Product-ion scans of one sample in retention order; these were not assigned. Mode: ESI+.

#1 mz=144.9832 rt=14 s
{"x": [84.966, 97.009, 102.972, 103.957, 114.960, 117.974, 121.966, 123.962, 129.074, 136.950, 144.984], "relInt": [25, 5, 29, 24, 13, 10, 100, 19, 15, 34, 15]}

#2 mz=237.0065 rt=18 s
{"x": [90.949, 102.948, 105.971, 108.961, 121.967, 124.966, 132.956, 134.976, 135.973, 136.951, 136.978, 143.971, 144.958, 151.976, 163.876, 164.986, 181.210, 209.037], "relInt": [36, 18, 21, 79, 38, 28, 16, 22, 18, 28, 19, 22, 32, 45, 18, 100, 19, 29]}

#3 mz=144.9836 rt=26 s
{"x": [84.047, 89.964, 102.973, 107.019, 108.959, 116.969, 121.968, 131.965, 133.863], "relInt": [45, 6, 19, 32, 15, 19, 100, 13, 6]}

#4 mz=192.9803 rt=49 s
{"x": [74.954, 88.968, 90.950, 91.059, 100.942, 100.992, 106.973, 107.052, 107.956, 108.960, 116.963, 118.987, 123.965, 134.974, 136.957, 146.978, 155.976, 164.986], "relInt": [13, 19, 48, 17, 17, 22, 17, 15, 19, 56, 41, 16, 100, 42, 15, 18, 17, 64]}

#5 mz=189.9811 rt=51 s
{"x": [80.943, 84.963, 88.970, 90.949, 105.963, 106.965, 108.962, 114.969, 116.967, 121.968, 126.971, 135.956, 136.945, 136.991, 138.071, 144.982, 152.985, 154.997], "relInt": [14, 14, 11, 52, 16, 14, 14, 18, 26, 100, 13, 10, 13, 16, 10, 12, 26, 10]}

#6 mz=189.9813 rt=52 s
{"x": [90.945, 100.969, 105.963, 106.983, 108.958, 116.963, 120.969, 121.968, 131.965, 132.959, 133.010, 136.957, 142.987, 149.964, 149.982, 154.968, 162.969, 174.977], "relInt": [18, 12, 10, 10, 23, 10, 16, 100, 9, 10, 10, 30, 13, 13, 8, 15, 8, 9]}

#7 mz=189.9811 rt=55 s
{"x": [74.954, 74.976, 81.077, 90.950, 108.960, 114.984, 120.967, 121.968, 122.970, 123.967, 126.971, 134.975, 136.953, 140.963, 151.032, 152.992, 173.059, 177.005], "relInt": [15, 12, 15, 40, 24, 12, 14, 100, 16, 15, 11, 30, 17, 11, 13, 17, 15, 11]}

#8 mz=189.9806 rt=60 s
{"x": [74.954, 84.960, 88.976, 90.949, 100.971, 116.970, 118.943, 120.964, 121.967, 123.964, 130.965, 134.975, 136.949, 136.994, 142.958, 146.998, 147.051, 153.967], "relInt": [7, 15, 8, 47, 13, 9, 8, 16, 100, 16, 7, 14, 15, 12, 7, 8, 8, 8]}

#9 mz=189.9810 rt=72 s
{"x": [97.066, 98.980, 104.990, 105.966, 108.958, 115.043, 116.967, 117.982, 118.942, 121.969, 122.074, 122.958, 123.966, 134.974, 142.980, 146.986, 152.986, 175.986], "relInt": [11, 8, 9, 13, 18, 8, 38, 8, 11, 100, 11, 8, 9, 31, 8, 9, 32, 9]}

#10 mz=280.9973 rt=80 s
{"x": [90.950, 95.029, 108.961, 116.966, 125.064, 126.969, 131.973, 134.974, 151.982, 152.956, 152.993, 160.991, 162.972, 165.989, 176.944, 203.938, 237.018, 251.996], "relInt": [31, 13, 25, 20, 15, 43, 21, 100, 30, 13, 15, 12, 13, 13, 12, 22, 14, 17]}

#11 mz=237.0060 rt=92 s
{"x": [90.950, 105.941, 107.953, 108.945, 108.965, 116.965, 125.962, 134.975, 135.971, 145.972, 151.977, 153.956, 164.986, 167.020, 169.939, 182.999, 207.998, 229.015], "relInt": [36, 16, 24, 14, 16, 41, 29, 45, 21, 15, 46, 16, 100, 28, 18, 15, 17, 17]}

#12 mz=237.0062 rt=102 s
{"x": [76.935, 76.955, 88.970, 90.951, 108.959, 115.957, 116.971, 132.960, 136.953, 144.958, 150.967, 151.979, 162.969, 164.986, 167.025, 180.957, 182.955, 212.946], "relInt": [12, 13, 21, 46, 15, 11, 18, 17, 24, 12, 14, 22, 12, 100, 20, 11, 13, 14]}

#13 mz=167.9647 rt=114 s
{"x": [82.074, 84.047, 84.962, 99.005, 102.972, 103.970, 105.076, 107.044, 109.055, 110.975, 120.968, 120.980, 122.060, 137.014, 147.002, 150.003, 162.960, 165.010], "relInt": [8, 9, 100, 8, 20, 7, 9, 5, 11, 6, 10, 9, 9, 5, 6, 6, 9, 6]}

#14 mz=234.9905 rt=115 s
{"x": [90.928, 90.950, 104.966, 106.964, 108.960, 116.969, 125.962, 132.958, 132.983, 133.970, 134.974, 137.019, 137.992, 150.971, 151.979, 152.984, 164.983, 168.977], "relInt": [14, 100, 14, 13, 57, 32, 38, 32, 23, 19, 59, 13, 26, 26, 33, 43, 23, 17]}

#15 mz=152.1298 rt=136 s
{"x": [90.903, 96.082, 96.994, 104.954, 107.084, 109.051, 123.013, 133.005, 135.099, 146.998], "relInt": [48, 68, 55, 39, 46, 71, 55, 62, 45, 100]}

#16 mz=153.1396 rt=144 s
{"x": [82.931, 84.107, 84.946, 90.953, 95.052, 124.077, 136.062, 146.975, 148.997, 153.142], "relInt": [5, 7, 4, 12, 8, 6, 6, 5, 7, 100]}

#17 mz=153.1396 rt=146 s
{"x": [90.949, 97.039, 106.964, 111.091, 122.077, 125.109, 134.059, 146.943, 153.142], "relInt": [5, 8, 7, 10, 10, 11, 6, 13, 100]}

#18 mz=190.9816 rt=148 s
{"x": [105.962, 106.961, 108.962, 116.967, 121.936, 121.968, 123.971, 132.049, 132.968, 135.968, 136.951, 148.957, 153.009, 162.103, 167.025, 168.983, 174.150], "relInt": [31, 15, 15, 21, 12, 100, 8, 11, 19, 18, 26, 14, 21, 14, 11, 14, 11]}

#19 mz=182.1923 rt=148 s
{"x": [83.088, 100.114, 100.947, 113.965, 115.980, 131.976, 132.961, 132.977, 156.939, 165.164, 182.193], "relInt": [62, 16, 7, 10, 8, 11, 6, 11, 10, 14, 100]}

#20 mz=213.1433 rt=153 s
{"x": [111.040, 113.019, 114.019, 118.033, 118.082, 129.049, 130.043, 131.029, 132.034, 142.068, 145.043, 146.996, 147.021, 180.997, 195.135, 196.133, 205.936, 213.143], "relInt": [39, 72, 12, 13, 16, 100, 13, 16, 15, 13, 25, 10, 15, 12, 23, 11, 11, 21]}

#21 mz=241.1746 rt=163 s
{"x": [78.006, 111.035, 113.019, 125.956, 129.048, 130.046, 131.028, 132.034, 145.044, 147.035, 150.991, 172.995, 202.971, 207.132, 222.203, 225.872], "relInt": [9, 11, 37, 9, 100, 11, 7, 7, 19, 3, 5, 8, 7, 16, 9, 6]}

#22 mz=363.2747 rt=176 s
{"x": [81.072, 120.980, 121.110, 129.078, 137.009, 153.006, 155.018, 156.999, 158.002, 171.016, 172.986, 184.952, 218.091, 247.985, 251.150, 255.997, 263.939, 302.862], "relInt": [12, 14, 20, 16, 18, 14, 24, 36, 13, 100, 14, 14, 18, 14, 13, 14, 16, 14]}

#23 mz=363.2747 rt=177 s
{"x": [93.038, 113.963, 125.074, 133.075, 139.023, 149.022, 153.002, 155.019, 156.999, 167.929, 171.016, 172.014, 172.995, 211.208, 226.890, 236.913, 291.009, 299.184], "relInt": [13, 12, 12, 13, 23, 13, 30, 64, 25, 14, 100, 16, 15, 12, 12, 12, 13, 16]}

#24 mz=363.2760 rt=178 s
{"x": [94.040, 121.017, 137.005, 139.024, 150.976, 152.055, 153.007, 155.020, 156.998, 157.019, 158.002, 171.016, 172.013, 184.959, 227.922, 240.894, 263.894, 283.971], "relInt": [14, 22, 15, 8, 10, 10, 19, 35, 9, 12, 8, 100, 16, 9, 14, 10, 8, 9]}

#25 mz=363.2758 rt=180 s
{"x": [93.039, 95.086, 96.092, 134.975, 137.008, 142.982, 153.006, 155.019, 157.000, 158.003, 169.034, 171.017, 172.021, 174.940, 202.966, 234.922, 245.045, 251.152], "relInt": [16, 12, 15, 12, 14, 17, 19, 100, 21, 26, 21, 71, 18, 17, 12, 13, 13, 22]}

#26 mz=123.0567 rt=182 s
{"x": [78.035, 80.051, 81.055, 95.062, 96.046, 97.051, 98.950, 117.961, 123.057], "relInt": [4, 82, 3, 3, 38, 2, 2, 3, 100]}

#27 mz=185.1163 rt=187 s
{"x": [77.007, 90.950, 92.902, 92.952, 94.966, 108.958, 109.962, 113.962, 116.973, 130.978, 131.979, 135.920, 135.987, 136.950, 148.964, 153.959], "relInt": [12, 12, 13, 12, 13, 9, 10, 10, 100, 5, 21, 12, 15, 9, 14, 8]}

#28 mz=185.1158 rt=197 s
{"x": [74.954, 79.022, 80.983, 84.940, 88.953, 98.951, 102.893, 102.972, 110.914, 116.973, 117.983, 118.975, 123.965, 129.978, 131.978, 132.976, 134.982, 161.108], "relInt": [18, 9, 11, 8, 10, 9, 6, 12, 9, 100, 14, 7, 11, 10, 14, 7, 7, 14]}

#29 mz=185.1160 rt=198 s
{"x": [75.948, 82.066, 90.950, 91.903, 102.894, 114.964, 115.966, 116.973, 117.980, 118.945, 118.970, 129.931, 132.969, 136.954, 148.966, 155.968, 167.022, 185.116], "relInt": [12, 10, 13, 11, 10, 18, 11, 100, 32, 20, 12, 10, 15, 17, 19, 15, 13, 15]}

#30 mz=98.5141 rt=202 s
{"x": [75.000, 80.050, 84.005, 86.007, 90.949, 93.007, 95.010, 96.011, 97.009], "relInt": [25, 19, 20, 13, 31, 25, 5, 100, 6]}

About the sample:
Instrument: maXis
Run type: blank
Title: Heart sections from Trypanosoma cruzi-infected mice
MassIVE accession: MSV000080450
